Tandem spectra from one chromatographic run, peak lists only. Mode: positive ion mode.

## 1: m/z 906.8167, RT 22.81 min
90.9767 = 999
156.9551 = 150
158.9630 = 338
226.9514 = 949
294.9391 = 118
360.9136 = 77
362.9250 = 252
430.9163 = 227
498.9010 = 73
634.8688 = 73

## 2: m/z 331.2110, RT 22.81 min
144.0797 = 104
145.0786 = 104
184.1124 = 179
187.0582 = 83
208.1107 = 101
273.1394 = 130
285.1448 = 104
300.1590 = 130
302.2838 = 124
331.2109 = 999

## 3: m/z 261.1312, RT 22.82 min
69.0196 = 92
93.0539 = 92
98.0595 = 84
104.0505 = 62
136.1158 = 101
142.0640 = 54
146.0597 = 430
147.0676 = 126
245.1216 = 57
261.1297 = 999

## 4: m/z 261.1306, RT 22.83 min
62.9285 = 188
91.0566 = 133
128.0509 = 235
129.0580 = 129
146.0596 = 153
147.0681 = 192
160.0672 = 196
170.0602 = 137
175.0616 = 298
261.1313 = 999

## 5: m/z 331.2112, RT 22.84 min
98.9837 = 174
132.0810 = 56
183.1054 = 56
263.1604 = 58
265.1055 = 62
285.1364 = 75
299.1557 = 105
300.1653 = 75
331.2111 = 999

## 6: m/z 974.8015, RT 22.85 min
90.9770 = 102
158.9648 = 207
226.9512 = 999
227.9554 = 71
294.9349 = 76
362.9293 = 85
430.9131 = 108
566.8904 = 78
702.8589 = 226
838.8311 = 95

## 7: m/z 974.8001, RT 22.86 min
90.9766 = 999
156.9549 = 65
158.9629 = 124
226.9503 = 389
294.9391 = 51
362.9263 = 206
428.9024 = 54
430.9145 = 250
498.8965 = 94
702.8569 = 52

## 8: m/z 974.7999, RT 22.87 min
90.9768 = 999
156.9544 = 131
158.9630 = 336
226.9521 = 545
294.9390 = 69
362.9252 = 321
363.9231 = 77
430.9111 = 220
496.8895 = 94
498.9010 = 59

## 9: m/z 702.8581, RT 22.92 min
90.9766 = 514
133.0863 = 32
158.9648 = 197
224.9419 = 42
226.9507 = 999
294.9390 = 47
362.9270 = 154
430.9135 = 33
700.6716 = 35

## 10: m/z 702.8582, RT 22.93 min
90.9767 = 561
158.9651 = 120
226.9520 = 999
227.9559 = 32
294.9376 = 62
362.9264 = 98

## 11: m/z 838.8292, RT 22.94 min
90.9769 = 967
91.9812 = 57
156.9531 = 61
158.9629 = 353
226.9516 = 999
227.9536 = 69
292.9301 = 97
362.9265 = 295
430.9119 = 293
431.9149 = 64

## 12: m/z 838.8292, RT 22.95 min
90.9766 = 996
106.9496 = 44
156.9533 = 95
158.9636 = 217
194.1147 = 44
226.9520 = 999
294.9405 = 162
362.9272 = 290
430.9148 = 212
498.8956 = 86

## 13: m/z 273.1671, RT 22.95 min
81.0709 = 66
84.0654 = 71
147.0670 = 43
159.0672 = 116
160.0716 = 52
172.0764 = 126
174.1310 = 36
177.9679 = 66
239.1282 = 71
273.1671 = 999

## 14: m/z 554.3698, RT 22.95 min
90.9772 = 172
101.0718 = 115
149.0195 = 34
156.9536 = 64
158.9626 = 39
216.9220 = 61
226.9515 = 86
399.9685 = 32
552.5462 = 99
554.3696 = 999

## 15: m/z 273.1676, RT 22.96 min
70.0283 = 61
144.0453 = 49
158.0650 = 68
159.0678 = 125
172.0769 = 97
184.0909 = 76
195.0947 = 46
205.0927 = 53
273.1681 = 999

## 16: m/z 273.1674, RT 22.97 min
120.0440 = 91
128.0612 = 107
130.0680 = 85
144.9802 = 80
158.0590 = 74
160.0742 = 135
172.0726 = 126
172.0856 = 137
258.1282 = 66
273.1666 = 999

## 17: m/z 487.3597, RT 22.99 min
60.0556 = 42
80.9483 = 122
90.9772 = 110
158.9641 = 135
194.1123 = 59
216.9211 = 79
226.9531 = 73
321.2006 = 39
445.3513 = 40
487.3582 = 999

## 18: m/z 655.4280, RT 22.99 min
135.0040 = 57
201.0540 = 53
204.0848 = 63
224.9394 = 69
250.1532 = 57
322.2513 = 54
350.2827 = 53
458.2803 = 53
526.5031 = 53
655.4303 = 999

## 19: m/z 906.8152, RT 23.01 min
90.9764 = 293
158.9632 = 406
226.9521 = 999
228.9563 = 77
362.9293 = 74
430.9165 = 178
498.8993 = 214
566.8838 = 303
634.8691 = 139
702.8577 = 90

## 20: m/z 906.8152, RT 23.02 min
90.9765 = 999
123.0827 = 50
156.9549 = 157
158.9635 = 415
159.1166 = 51
184.9876 = 50
226.9515 = 667
362.9292 = 320
430.9144 = 299
498.8989 = 83

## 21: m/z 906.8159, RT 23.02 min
90.9769 = 821
156.9537 = 122
158.9642 = 304
174.1258 = 70
224.9408 = 75
226.9515 = 999
294.9410 = 138
362.9269 = 369
363.9260 = 66
430.9128 = 413

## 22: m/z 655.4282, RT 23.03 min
101.0703 = 105
135.0039 = 82
186.1273 = 59
194.1119 = 84
209.1203 = 73
210.1229 = 62
528.3629 = 70
587.3638 = 62
653.5798 = 84
655.4285 = 999

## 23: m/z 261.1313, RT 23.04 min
117.0558 = 244
119.0724 = 75
146.0579 = 146
147.0680 = 365
159.1154 = 43
175.0637 = 63
188.0714 = 161
194.1196 = 109
261.1298 = 999

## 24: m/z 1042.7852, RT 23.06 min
90.9770 = 999
158.9636 = 650
162.0500 = 145
224.9429 = 260
226.9526 = 444
362.9243 = 305
430.9137 = 438
498.9036 = 181
566.8860 = 268
702.8503 = 157

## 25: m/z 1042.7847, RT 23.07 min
90.9763 = 999
156.9538 = 217
158.9645 = 600
162.0484 = 93
226.9505 = 630
360.9164 = 79
362.9254 = 173
430.9132 = 147
566.8779 = 80
703.8571 = 79

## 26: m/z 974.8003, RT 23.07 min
90.9765 = 999
156.9550 = 70
158.9639 = 310
160.9671 = 72
226.9513 = 329
294.9391 = 195
362.9275 = 261
430.9137 = 329
498.9090 = 79
566.8903 = 194

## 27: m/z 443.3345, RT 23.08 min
55.0547 = 120
129.0740 = 150
172.9290 = 203
173.9497 = 89
183.1040 = 97
218.1938 = 109
243.1016 = 97
274.1561 = 106
441.3026 = 92
443.3314 = 999

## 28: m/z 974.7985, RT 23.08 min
90.9761 = 46
158.9650 = 238
226.9513 = 999
362.9257 = 191
498.8972 = 123
566.8859 = 107
634.8631 = 46
702.8565 = 252
770.8486 = 80
838.8333 = 97

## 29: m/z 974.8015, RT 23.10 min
90.9765 = 999
156.9536 = 187
158.9639 = 317
162.0490 = 95
226.9526 = 475
362.9251 = 452
430.9125 = 404
498.8951 = 153
566.8828 = 178
702.8707 = 68

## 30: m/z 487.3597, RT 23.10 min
80.9470 = 185
81.0176 = 193
165.1114 = 253
173.1210 = 102
194.1147 = 136
216.9238 = 277
226.9521 = 168
234.1252 = 144
278.1899 = 94
487.3586 = 999

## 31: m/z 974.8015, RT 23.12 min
90.9763 = 999
92.9806 = 105
101.0697 = 93
156.9528 = 194
158.9633 = 422
224.9405 = 108
226.9510 = 602
362.9267 = 300
430.9140 = 477
566.8874 = 129

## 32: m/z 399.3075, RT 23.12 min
59.0593 = 95
81.0178 = 195
108.0431 = 106
134.1008 = 74
165.1139 = 68
166.0785 = 78
196.1089 = 121
202.9906 = 66
243.1015 = 62
399.3062 = 999

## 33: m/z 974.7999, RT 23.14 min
90.9768 = 999
156.9545 = 224
158.9638 = 467
194.1143 = 139
226.9531 = 818
292.9306 = 116
362.9252 = 279
430.9135 = 514
498.8958 = 306
566.8872 = 143

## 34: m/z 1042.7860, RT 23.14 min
158.9710 = 69
226.9514 = 999
294.9373 = 93
362.9251 = 127
430.9161 = 106
634.8721 = 79
702.8603 = 155
770.8451 = 218
838.8298 = 125
906.8142 = 108

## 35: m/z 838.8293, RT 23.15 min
90.9767 = 737
156.9546 = 84
158.9645 = 211
226.9521 = 999
292.9262 = 63
294.9378 = 74
362.9259 = 237
430.9139 = 236
498.8983 = 92
566.8934 = 41

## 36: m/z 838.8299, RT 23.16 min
90.9770 = 999
156.9545 = 188
158.9646 = 382
226.9526 = 814
227.9547 = 85
292.9301 = 61
294.9438 = 63
362.9272 = 444
430.9113 = 136
498.8999 = 61

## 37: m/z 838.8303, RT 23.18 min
90.9767 = 999
91.0540 = 34
156.9543 = 123
158.9634 = 171
226.9518 = 635
227.9527 = 40
294.9373 = 112
362.9260 = 351
430.9119 = 210
807.0494 = 42

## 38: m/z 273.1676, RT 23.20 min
131.9619 = 76
158.0602 = 47
159.0654 = 123
172.0733 = 56
172.9856 = 56
180.0809 = 56
220.9901 = 92
273.1681 = 999

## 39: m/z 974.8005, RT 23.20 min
90.9770 = 999
156.9536 = 164
158.9640 = 316
163.1109 = 54
226.9510 = 395
362.9301 = 185
428.9062 = 68
430.9144 = 454
498.9007 = 156
566.8821 = 114

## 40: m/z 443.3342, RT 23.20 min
90.9772 = 103
144.0551 = 90
149.0022 = 72
160.1121 = 86
173.0764 = 78
180.0835 = 86
199.1194 = 95
240.9196 = 80
428.3301 = 80
443.3333 = 999

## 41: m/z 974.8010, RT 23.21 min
90.9765 = 999
156.9537 = 83
158.9640 = 418
194.1174 = 69
226.9515 = 425
239.9411 = 51
362.9258 = 163
430.9132 = 341
498.9026 = 117
566.8883 = 75

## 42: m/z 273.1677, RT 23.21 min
92.0492 = 153
93.0698 = 141
104.9911 = 129
151.1126 = 89
159.0676 = 260
172.0793 = 70
175.0670 = 67
189.0683 = 101
214.1753 = 224
273.1668 = 999

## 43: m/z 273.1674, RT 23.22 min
62.9296 = 56
111.0410 = 91
131.0672 = 88
156.1009 = 61
160.0752 = 61
167.0696 = 88
231.1121 = 51
273.1674 = 999

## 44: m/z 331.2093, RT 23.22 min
67.0548 = 77
134.0995 = 126
158.0936 = 91
171.1059 = 91
271.0874 = 71
285.1420 = 71
299.1570 = 165
300.7026 = 77
314.1801 = 69
331.2097 = 999

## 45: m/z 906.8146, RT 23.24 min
90.9764 = 999
156.9556 = 218
158.9641 = 406
174.1293 = 84
224.9406 = 106
226.9520 = 847
294.9384 = 305
362.9268 = 394
430.9130 = 245
498.8972 = 184

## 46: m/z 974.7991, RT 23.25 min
90.9763 = 999
156.9527 = 297
158.9647 = 917
226.9523 = 720
362.9245 = 357
430.9130 = 457
431.9171 = 99
496.8887 = 84
498.9001 = 274
566.8871 = 160

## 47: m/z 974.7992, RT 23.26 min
90.9770 = 999
101.0713 = 68
156.9534 = 124
158.9642 = 313
226.9506 = 286
294.9374 = 124
362.9262 = 256
430.9135 = 178
498.9004 = 105
566.8873 = 95

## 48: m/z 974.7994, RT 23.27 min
90.9763 = 999
156.9562 = 72
158.9635 = 505
226.9511 = 346
294.9349 = 86
362.9263 = 222
430.9137 = 305
496.8934 = 67
498.8965 = 76
499.7835 = 64

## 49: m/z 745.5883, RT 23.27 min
90.9770 = 90
101.0746 = 34
134.0210 = 33
176.0657 = 86
188.1393 = 54
226.9505 = 74
269.9934 = 33
270.9789 = 67
743.5128 = 35
745.5891 = 999

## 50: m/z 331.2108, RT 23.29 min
84.0813 = 71
144.0812 = 69
158.0984 = 135
182.0956 = 85
208.1156 = 92
299.1523 = 181
301.1728 = 71
315.1840 = 78
316.1981 = 99
331.2114 = 999

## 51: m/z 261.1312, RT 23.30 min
105.0536 = 154
134.0937 = 75
146.0596 = 675
147.0710 = 99
175.0640 = 466
188.0734 = 134
189.0787 = 134
202.0844 = 103
231.0685 = 75
261.1322 = 999

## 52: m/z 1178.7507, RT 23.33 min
90.9774 = 457
158.9643 = 659
226.9516 = 999
362.9262 = 110
430.9122 = 211
498.9045 = 143
566.8894 = 202
634.8712 = 254
702.8564 = 106
770.8461 = 128

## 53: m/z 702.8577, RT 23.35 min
90.9767 = 422
158.9637 = 155
224.9429 = 32
226.9517 = 999
362.9268 = 89
430.9117 = 30
700.6677 = 36

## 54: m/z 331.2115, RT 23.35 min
98.9839 = 101
142.0662 = 122
144.0762 = 98
155.1051 = 106
157.0905 = 90
158.0984 = 159
223.0021 = 88
246.1271 = 69
265.1396 = 66
331.2090 = 999

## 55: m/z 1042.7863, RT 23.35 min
90.9770 = 999
91.9790 = 71
158.9641 = 805
226.9520 = 593
294.9383 = 168
362.9251 = 332
428.9030 = 89
430.9143 = 284
498.9013 = 152
566.8859 = 220

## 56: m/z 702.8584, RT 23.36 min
90.9766 = 852
158.9638 = 170
226.9510 = 999
227.9550 = 45
292.9297 = 45
294.9397 = 111
362.9237 = 63
430.9121 = 52
700.6648 = 40

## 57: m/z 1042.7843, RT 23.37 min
90.9765 = 999
156.9549 = 162
158.9648 = 816
224.9393 = 138
226.9512 = 266
252.9714 = 115
362.9255 = 345
430.9126 = 480
498.8968 = 152
634.8735 = 92

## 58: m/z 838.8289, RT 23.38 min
90.9770 = 999
156.9850 = 49
158.9635 = 211
162.0528 = 41
226.9514 = 937
227.9566 = 102
294.9380 = 109
362.9277 = 357
430.9116 = 351
566.8873 = 95

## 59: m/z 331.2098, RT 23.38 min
98.9818 = 69
123.9382 = 82
131.0717 = 101
143.0712 = 64
144.0820 = 67
158.0936 = 82
222.1258 = 67
260.1404 = 90
315.1875 = 73
331.2112 = 999

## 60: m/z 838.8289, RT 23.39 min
90.9768 = 762
156.9528 = 73
158.9643 = 219
174.1273 = 72
226.9511 = 999
294.9404 = 145
362.9265 = 358
430.9136 = 226
496.8921 = 55
498.9014 = 54

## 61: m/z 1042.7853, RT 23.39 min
158.9644 = 212
226.9511 = 999
362.9246 = 273
430.9134 = 267
498.8964 = 133
566.8815 = 105
702.8599 = 200
770.8459 = 287
838.8271 = 201
906.8136 = 183

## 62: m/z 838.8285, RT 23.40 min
90.9765 = 999
101.0716 = 43
156.9525 = 71
158.9641 = 188
226.9515 = 545
294.9377 = 140
362.9251 = 303
430.9142 = 238
498.9025 = 76
566.8845 = 49

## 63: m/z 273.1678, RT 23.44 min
93.0701 = 102
101.0729 = 105
130.0663 = 107
135.1208 = 100
144.0439 = 88
159.0678 = 169
164.9838 = 90
172.0751 = 188
227.1306 = 86
273.1678 = 999

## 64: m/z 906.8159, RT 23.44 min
90.9766 = 999
156.9547 = 191
158.9641 = 336
226.9515 = 532
227.9658 = 55
294.9377 = 124
362.9279 = 207
430.9152 = 205
498.9004 = 86
634.8662 = 51

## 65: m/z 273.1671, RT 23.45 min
117.0589 = 106
144.0439 = 78
159.0674 = 323
163.9476 = 39
172.0762 = 290
186.0989 = 70
191.1092 = 81
215.1260 = 106
219.1408 = 86
273.1686 = 999

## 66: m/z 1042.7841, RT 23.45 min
90.9765 = 955
156.9542 = 350
158.9630 = 999
226.9514 = 545
292.9264 = 161
362.9259 = 420
430.9131 = 440
432.9157 = 109
498.8987 = 239
566.8882 = 255

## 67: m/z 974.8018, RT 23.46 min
90.9768 = 999
158.9638 = 520
226.9511 = 388
294.9366 = 98
360.9113 = 70
362.9292 = 430
428.8955 = 62
430.9128 = 521
498.9016 = 121
891.7591 = 62

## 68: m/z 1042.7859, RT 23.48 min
90.9762 = 999
156.9555 = 312
158.9653 = 703
176.0649 = 135
226.9510 = 587
362.9259 = 552
430.9120 = 691
496.8884 = 140
498.8993 = 303
566.8871 = 419

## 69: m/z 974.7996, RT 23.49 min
90.9769 = 999
156.9547 = 108
158.9633 = 259
224.9434 = 69
226.9515 = 479
294.9365 = 63
362.9257 = 260
430.9153 = 391
498.8990 = 156
566.8853 = 85

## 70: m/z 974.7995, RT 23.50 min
81.0328 = 96
90.9768 = 999
156.9548 = 155
158.9640 = 454
226.9507 = 907
362.9261 = 299
430.9145 = 512
498.8985 = 365
566.8859 = 153
634.8694 = 137

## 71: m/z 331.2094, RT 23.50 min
81.0741 = 87
90.9773 = 70
134.0972 = 74
155.1051 = 68
171.1039 = 105
203.0300 = 83
263.1319 = 76
302.1752 = 70
303.2299 = 72
331.2115 = 999

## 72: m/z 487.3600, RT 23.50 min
90.9765 = 115
96.0799 = 62
107.0684 = 69
158.9646 = 85
165.1117 = 144
194.1183 = 58
216.9234 = 153
226.9496 = 93
274.1618 = 52
487.3574 = 999

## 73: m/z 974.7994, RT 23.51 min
90.9768 = 999
158.9640 = 355
174.1280 = 59
221.9738 = 59
226.9528 = 227
362.9245 = 270
430.9128 = 441
431.9200 = 72
496.8833 = 58
498.8960 = 73

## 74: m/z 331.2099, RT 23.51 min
67.0547 = 108
98.9852 = 76
158.9619 = 86
182.0993 = 105
244.1091 = 73
258.1280 = 88
260.1302 = 83
300.1645 = 93
301.1705 = 174
331.2117 = 999

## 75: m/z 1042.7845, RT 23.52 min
226.9510 = 999
294.9362 = 176
362.9262 = 222
430.9128 = 236
566.8883 = 124
634.8685 = 171
702.8572 = 257
770.8448 = 373
838.8315 = 156
906.8085 = 102

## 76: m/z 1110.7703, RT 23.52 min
90.9764 = 999
156.9545 = 126
158.9648 = 667
226.9509 = 617
242.9263 = 84
362.9243 = 154
430.9087 = 202
498.8993 = 131
566.8864 = 314
702.8555 = 219

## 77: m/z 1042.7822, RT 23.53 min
158.9635 = 82
226.9510 = 999
362.9241 = 175
498.8989 = 85
634.8702 = 232
702.8569 = 173
770.8438 = 220
838.8297 = 154
906.8170 = 185
940.8024 = 90

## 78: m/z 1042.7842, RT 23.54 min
226.9517 = 999
227.9525 = 84
362.9249 = 226
430.9110 = 95
566.8849 = 87
634.8707 = 99
702.8544 = 107
770.8425 = 218
838.8231 = 113
906.8176 = 81

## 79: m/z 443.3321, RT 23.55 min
105.0709 = 53
116.0679 = 47
121.1005 = 69
175.1378 = 63
198.1272 = 53
222.1279 = 67
238.9540 = 108
309.0270 = 43
374.3891 = 62
443.3325 = 999

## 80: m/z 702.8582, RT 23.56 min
90.9763 = 602
158.9636 = 111
226.9513 = 999
292.9279 = 40
294.9459 = 32
362.9235 = 93

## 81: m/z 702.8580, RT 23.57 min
90.9764 = 586
158.9642 = 133
226.9518 = 999
292.9288 = 46
294.9401 = 57
362.9272 = 84
700.6702 = 51

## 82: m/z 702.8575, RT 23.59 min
90.9767 = 576
158.9646 = 106
226.9513 = 999
228.9583 = 32
294.9378 = 46
362.9258 = 107
430.9187 = 80
700.6670 = 34

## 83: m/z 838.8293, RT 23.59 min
90.9767 = 999
156.9530 = 109
158.9642 = 297
162.0506 = 92
226.9519 = 874
292.9260 = 95
294.9359 = 149
362.9251 = 292
430.9146 = 302
498.8989 = 114

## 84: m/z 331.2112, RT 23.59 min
91.0547 = 129
100.0841 = 81
158.0954 = 67
171.1028 = 71
174.1289 = 73
209.1223 = 94
245.1147 = 73
286.1480 = 92
299.1514 = 73
331.2085 = 999

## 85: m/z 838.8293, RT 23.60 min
90.9768 = 785
101.0699 = 32
158.9632 = 198
226.9514 = 999
292.9301 = 39
294.9383 = 98
362.9249 = 215
363.9309 = 35
430.9119 = 221
836.5669 = 59

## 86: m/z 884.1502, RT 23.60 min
90.9764 = 115
99.1189 = 71
174.1262 = 89
216.9265 = 71
226.9510 = 136
233.1815 = 88
420.8828 = 73
488.8684 = 71
882.5914 = 96
884.1511 = 999

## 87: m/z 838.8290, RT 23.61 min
90.9767 = 999
158.9640 = 388
174.1279 = 63
226.9517 = 796
294.9391 = 163
362.9261 = 292
430.9108 = 257
803.9100 = 51
836.5607 = 67
836.5845 = 81

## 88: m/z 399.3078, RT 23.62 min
70.0664 = 155
81.0184 = 568
103.0588 = 103
122.0582 = 100
137.0569 = 117
156.9549 = 103
165.1103 = 111
194.1209 = 111
251.0878 = 105
399.3068 = 999

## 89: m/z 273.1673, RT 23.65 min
68.0142 = 80
130.9706 = 80
156.0829 = 65
158.0588 = 139
159.0654 = 137
172.0749 = 129
174.1292 = 71
176.9824 = 76
220.0002 = 63
273.1669 = 999

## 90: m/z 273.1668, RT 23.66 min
119.0665 = 68
130.0678 = 52
131.9607 = 60
156.0793 = 68
159.0682 = 133
172.0730 = 105
173.0801 = 49
175.0615 = 50
204.0361 = 81
273.1675 = 999

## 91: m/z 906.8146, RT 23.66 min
90.9771 = 999
156.9539 = 96
158.9650 = 236
174.1289 = 83
226.9513 = 556
294.9391 = 72
362.9259 = 384
430.9137 = 319
702.8579 = 103
836.5641 = 64

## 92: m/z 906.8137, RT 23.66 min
59.0491 = 71
90.9765 = 999
158.9650 = 219
226.9510 = 787
294.9386 = 81
362.9269 = 248
430.9140 = 320
431.9151 = 63
498.8996 = 130
566.8843 = 85

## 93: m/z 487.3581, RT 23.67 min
80.9476 = 153
81.0172 = 122
90.9775 = 249
132.9867 = 114
165.1117 = 147
194.1156 = 147
210.1110 = 65
216.9229 = 184
226.9517 = 181
487.3600 = 999

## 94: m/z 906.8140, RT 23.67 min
90.9767 = 837
156.9533 = 82
158.9652 = 253
226.9520 = 999
292.9294 = 103
294.9384 = 205
362.9266 = 482
430.9148 = 445
496.8865 = 59
498.9026 = 118

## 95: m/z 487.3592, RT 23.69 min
80.9477 = 144
90.9777 = 76
121.0848 = 76
122.0941 = 63
158.9637 = 80
165.1109 = 122
166.1151 = 78
194.1180 = 127
226.9533 = 136
487.3592 = 999

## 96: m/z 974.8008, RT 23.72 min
90.9767 = 999
156.9537 = 98
158.9638 = 342
226.9518 = 457
294.9424 = 56
299.0108 = 57
362.9248 = 160
430.9152 = 232
496.8888 = 82
498.9003 = 119

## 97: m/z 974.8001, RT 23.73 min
90.9761 = 130
158.9632 = 149
226.9517 = 999
227.9558 = 64
294.9388 = 81
362.9247 = 63
430.9118 = 172
566.8831 = 209
702.8602 = 116
770.8430 = 104

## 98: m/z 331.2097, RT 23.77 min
80.0230 = 125
98.9859 = 155
158.0952 = 143
170.0971 = 137
171.1024 = 175
242.9461 = 119
243.1049 = 113
286.1457 = 116
301.1686 = 190
331.2094 = 999

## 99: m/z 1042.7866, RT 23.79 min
84.9635 = 61
90.9766 = 999
156.9555 = 101
158.9646 = 406
225.9448 = 59
226.9504 = 467
362.9258 = 104
430.9109 = 300
498.9036 = 170
566.8809 = 158

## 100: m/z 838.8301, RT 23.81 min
90.9768 = 999
91.9795 = 37
97.0692 = 39
156.9546 = 105
158.9636 = 200
226.9513 = 714
294.9386 = 179
362.9259 = 264
430.9142 = 218
837.0690 = 49

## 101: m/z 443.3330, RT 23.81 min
83.0603 = 49
107.0743 = 85
118.0648 = 54
133.0876 = 47
134.0171 = 71
198.0879 = 60
223.0966 = 57
246.1588 = 74
386.2818 = 49
443.3341 = 999

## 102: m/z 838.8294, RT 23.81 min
90.9765 = 999
156.9547 = 45
158.9641 = 188
226.9509 = 627
294.9353 = 153
362.9257 = 256
430.9143 = 167
431.9150 = 38
836.5623 = 59
837.0673 = 60

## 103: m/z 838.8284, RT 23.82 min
90.9766 = 999
156.9539 = 116
158.9636 = 361
226.9514 = 722
292.9252 = 51
294.9415 = 197
362.9267 = 378
363.9258 = 63
430.9135 = 273
498.9001 = 68

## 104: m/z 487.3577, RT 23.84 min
90.9781 = 85
94.0268 = 80
150.0892 = 76
158.9637 = 164
165.1102 = 73
194.1149 = 185
210.1124 = 76
216.9216 = 113
226.9595 = 103
487.3573 = 999

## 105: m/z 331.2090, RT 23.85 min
57.0518 = 98
134.0976 = 211
143.0717 = 119
148.1106 = 98
158.0976 = 133
198.2227 = 82
208.1156 = 157
210.1281 = 84
301.1674 = 101
331.2117 = 999

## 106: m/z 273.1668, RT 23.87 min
101.0684 = 24
132.9909 = 59
159.0668 = 152
161.0991 = 46
172.0759 = 75
173.0194 = 33
205.0806 = 44
215.1738 = 55
273.1682 = 999

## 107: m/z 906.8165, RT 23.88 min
90.9769 = 999
158.9648 = 378
162.0499 = 86
179.1274 = 58
226.9521 = 410
242.9282 = 57
362.9268 = 250
403.1835 = 54
430.9122 = 248
498.8978 = 71

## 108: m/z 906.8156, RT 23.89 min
90.9763 = 999
101.0697 = 56
158.9643 = 252
226.9517 = 669
227.9523 = 58
294.9392 = 96
362.9269 = 313
430.9132 = 379
498.8982 = 125
801.6592 = 64

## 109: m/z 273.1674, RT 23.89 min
59.0612 = 60
62.9285 = 89
130.0641 = 60
148.0840 = 72
154.0515 = 56
159.0673 = 203
172.0767 = 137
180.0854 = 56
203.0976 = 60
273.1665 = 999

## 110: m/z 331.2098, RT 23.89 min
98.9837 = 93
123.0846 = 77
158.0975 = 291
171.1008 = 99
172.1115 = 147
261.0892 = 110
273.1372 = 91
300.1591 = 144
301.1925 = 110
331.2101 = 999

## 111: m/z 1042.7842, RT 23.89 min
90.9766 = 905
139.1476 = 98
158.9638 = 999
181.0843 = 162
226.9516 = 399
362.9261 = 235
430.9153 = 407
498.8939 = 169
566.8854 = 213
634.8751 = 156

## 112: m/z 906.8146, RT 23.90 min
80.9483 = 59
90.9765 = 999
158.9641 = 424
174.1290 = 50
226.9530 = 555
294.9406 = 52
362.9269 = 311
428.8945 = 70
430.9135 = 285
498.8960 = 51

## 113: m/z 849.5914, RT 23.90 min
59.0498 = 61
174.1291 = 70
204.0838 = 55
226.9543 = 81
232.9043 = 55
299.1581 = 56
550.6843 = 55
847.6190 = 124
847.7867 = 57
849.5906 = 999

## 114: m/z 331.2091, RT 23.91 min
85.9964 = 71
117.0627 = 55
135.1046 = 74
138.0697 = 67
156.9555 = 67
214.0852 = 71
286.1378 = 57
300.1609 = 113
301.1700 = 58
331.2093 = 999

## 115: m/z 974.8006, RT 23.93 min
90.9765 = 999
119.0876 = 77
156.9524 = 179
158.9638 = 674
226.9507 = 315
294.9359 = 79
362.9284 = 370
430.9138 = 574
496.8925 = 95
498.9003 = 244

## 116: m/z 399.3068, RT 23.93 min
81.0198 = 126
82.0203 = 58
90.9775 = 65
94.0268 = 85
101.0713 = 68
158.9628 = 82
234.1155 = 60
257.1184 = 55
369.3384 = 66
399.3065 = 999

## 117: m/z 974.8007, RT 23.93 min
90.9765 = 999
156.9510 = 90
158.9637 = 461
226.9519 = 526
242.9263 = 97
294.9396 = 244
362.9260 = 233
430.9124 = 486
498.8991 = 164
566.8839 = 146

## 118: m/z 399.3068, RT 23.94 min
57.0704 = 83
90.9787 = 68
94.0248 = 106
101.0401 = 72
105.0358 = 108
190.1190 = 74
193.9521 = 62
203.1421 = 91
223.0329 = 68
399.3068 = 999

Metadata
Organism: Pseudomonas aeruginosa
Instrument: timsTOF Pro
Preparation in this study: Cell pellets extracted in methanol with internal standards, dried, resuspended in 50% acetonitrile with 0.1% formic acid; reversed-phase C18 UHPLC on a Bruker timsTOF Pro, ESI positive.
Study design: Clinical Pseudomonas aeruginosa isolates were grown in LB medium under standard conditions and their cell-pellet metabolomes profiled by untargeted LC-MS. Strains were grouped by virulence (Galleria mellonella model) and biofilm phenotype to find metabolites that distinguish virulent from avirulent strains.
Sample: strain: isolate CH4681; medium: LB medium; material: bacterial cell pellet; time: grown to OD600 about 2; extract: methanol; method: reversed-phase C18 LC-MS, ESI positive, timsTOF Pro
Data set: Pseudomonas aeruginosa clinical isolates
